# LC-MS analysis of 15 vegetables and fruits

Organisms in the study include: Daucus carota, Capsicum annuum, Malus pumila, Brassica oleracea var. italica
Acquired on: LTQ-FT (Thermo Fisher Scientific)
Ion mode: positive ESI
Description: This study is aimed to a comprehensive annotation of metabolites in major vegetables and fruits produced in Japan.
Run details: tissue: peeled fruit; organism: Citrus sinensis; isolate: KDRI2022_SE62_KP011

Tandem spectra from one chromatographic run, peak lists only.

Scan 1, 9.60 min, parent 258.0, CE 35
++++, >50%	198.9
+++, 15-50%	216.8
++, 4-15%	212.0, 234.6, 240.0
+, <4%	187.0, 214.1, 214.9, 229.4, 237.3, 239.4, 257.8

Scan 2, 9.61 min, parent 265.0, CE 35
++++, >50%	225.8
+++, 15-50%	243.9
+, <4%	243.2

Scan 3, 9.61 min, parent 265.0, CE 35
++++, >50%	224.9
+++, 15-50%	242.8
++, 4-15%	224.1
+, <4%	242.0

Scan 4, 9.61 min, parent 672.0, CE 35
++++, >50%	557.8
+++, 15-50%	556.8
++, 4-15%	558.9
+, <4%	442.9, 444.0, 542.0

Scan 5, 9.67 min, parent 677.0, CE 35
++++, >50%	562.8
+++, 15-50%	560.9, 562.0, 563.9, 630.8, 648.9
++, 4-15%	332.0, 546.9, 569.2, 572.8, 581.9, 603.1, 603.9, 649.7

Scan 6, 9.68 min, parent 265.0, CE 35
++++, >50%	224.9
+++, 15-50%	242.8
++, 4-15%	224.1
+, <4%	242.0

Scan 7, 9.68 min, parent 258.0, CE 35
++++, >50%	198.9
+++, 15-50%	216.9, 239.9
++, 4-15%	212.0, 239.3, 257.8
+, <4%	229.9, 234.7, 237.5

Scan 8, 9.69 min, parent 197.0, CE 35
++++, >50%	150.9, 156.0
+++, 15-50%	104.8, 153.0, 155.4, 169.0, 176.4, 179.0
++, 4-15%	141.1, 167.1, 174.1, 175.2, 180.2, 188.3

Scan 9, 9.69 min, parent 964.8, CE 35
++++, >50%	657.0, 735.7, 849.9, 850.8
+++, 15-50%	604.9, 674.9, 702.9, 777.7, 851.8, 868.8
++, 4-15%	660.0, 867.0

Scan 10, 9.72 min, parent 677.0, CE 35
++++, >50%	562.8
+++, 15-50%	560.9, 630.8
++, 4-15%	561.8, 563.8, 619.4, 640.0, 648.7, 654.4
+, <4%	556.8, 578.4, 581.8, 649.8, 652.0

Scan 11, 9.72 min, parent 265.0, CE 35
++++, >50%	224.9
+++, 15-50%	224.1, 242.6

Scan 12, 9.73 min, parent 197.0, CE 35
++++, >50%	150.9, 155.9
+++, 15-50%	153.0, 155.1, 168.9, 173.9, 176.8, 179.0
++, 4-15%	104.9, 119.0, 139.9, 166.9, 185.2, 188.3

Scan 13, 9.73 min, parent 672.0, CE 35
++++, >50%	557.8
+++, 15-50%	556.8
++, 4-15%	558.9
+, <4%	443.0, 444.0, 541.8

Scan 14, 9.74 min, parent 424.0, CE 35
++++, >50%	382.9
+++, 15-50%	308.9, 310.0, 400.4
++, 4-15%	311.1, 327.9, 382.2, 395.0, 401.0
+, <4%	329.1, 330.0, 378.0, 380.9, 396.9

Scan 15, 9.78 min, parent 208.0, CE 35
++++, >50%	167.0, 189.9
+++, 15-50%	151.2, 162.0, 163.8, 180.0, 184.9, 192.0
++, 4-15%	92.8, 139.0, 150.0, 155.0, 165.9, 178.0

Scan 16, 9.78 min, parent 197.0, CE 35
++++, >50%	151.0, 155.9
+++, 15-50%	104.9, 108.9, 152.8, 155.2, 166.9, 168.9, 174.0, 175.0, 176.3, 179.1, 180.1, 185.3

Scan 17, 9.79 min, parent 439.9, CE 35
++++, >50%	326.0
+++, 15-50%	310.1, 325.1, 342.9, 399.0
++, 4-15%	198.9, 327.1, 344.0, 344.8, 365.9, 367.0, 393.1, 394.2, 413.0

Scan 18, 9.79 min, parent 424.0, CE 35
++++, >50%	382.9
+++, 15-50%	310.0, 311.0, 400.5
++, 4-15%	309.1, 327.8, 328.9, 345.5, 395.7, 399.8, 414.8
+, <4%	351.0, 377.2, 396.9

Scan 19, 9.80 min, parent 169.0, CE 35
++++, >50%	127.8
++, 4-15%	145.8
+, <4%	148.2

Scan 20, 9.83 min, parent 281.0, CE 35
++++, >50%	239.8
++, 4-15%	257.5

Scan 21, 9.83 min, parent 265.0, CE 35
++++, >50%	223.9
+++, 15-50%	241.8

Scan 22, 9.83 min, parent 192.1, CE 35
++++, >50%	146.1, 149.6, 162.0
+++, 15-50%	107.3, 118.9, 156.1, 163.8, 166.9, 168.4, 170.7, 174.0, 178.2, 183.1
++, 4-15%	135.9

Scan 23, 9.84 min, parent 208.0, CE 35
++++, >50%	167.1, 190.1
+++, 15-50%	92.8, 123.9
++, 4-15%	83.9, 113.0, 162.1, 177.3, 191.9, 193.1, 198.6, 199.2, 200.0, 208.0

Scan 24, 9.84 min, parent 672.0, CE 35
++++, >50%	557.9
+++, 15-50%	556.9
++, 4-15%	444.0, 558.8
+, <4%	443.0

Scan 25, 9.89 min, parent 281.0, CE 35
++++, >50%	239.9
++, 4-15%	257.3

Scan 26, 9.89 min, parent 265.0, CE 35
++++, >50%	223.9
+++, 15-50%	241.7

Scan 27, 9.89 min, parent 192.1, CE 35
++++, >50%	171.0, 173.6
+++, 15-50%	118.9, 146.0, 148.0, 150.8, 156.1, 168.1, 174.2, 179.7, 183.2
++, 4-15%	145.0, 149.9, 159.6

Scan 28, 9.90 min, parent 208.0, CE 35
++++, >50%	166.9
+++, 15-50%	164.0, 189.9, 192.0, 193.1, 195.8
++, 4-15%	124.9, 138.0, 145.1, 161.9, 180.1, 181.1, 185.2
+, <4%	148.9

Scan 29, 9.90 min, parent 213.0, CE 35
++++, >50%	148.9, 166.9, 195.0
+++, 15-50%	154.9, 168.9, 171.0, 183.0, 184.9
++, 4-15%	153.0, 164.9, 170.4, 172.0, 190.1, 212.9

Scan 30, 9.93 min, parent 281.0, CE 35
++++, >50%	239.9
++, 4-15%	257.5
+, <4%	263.1
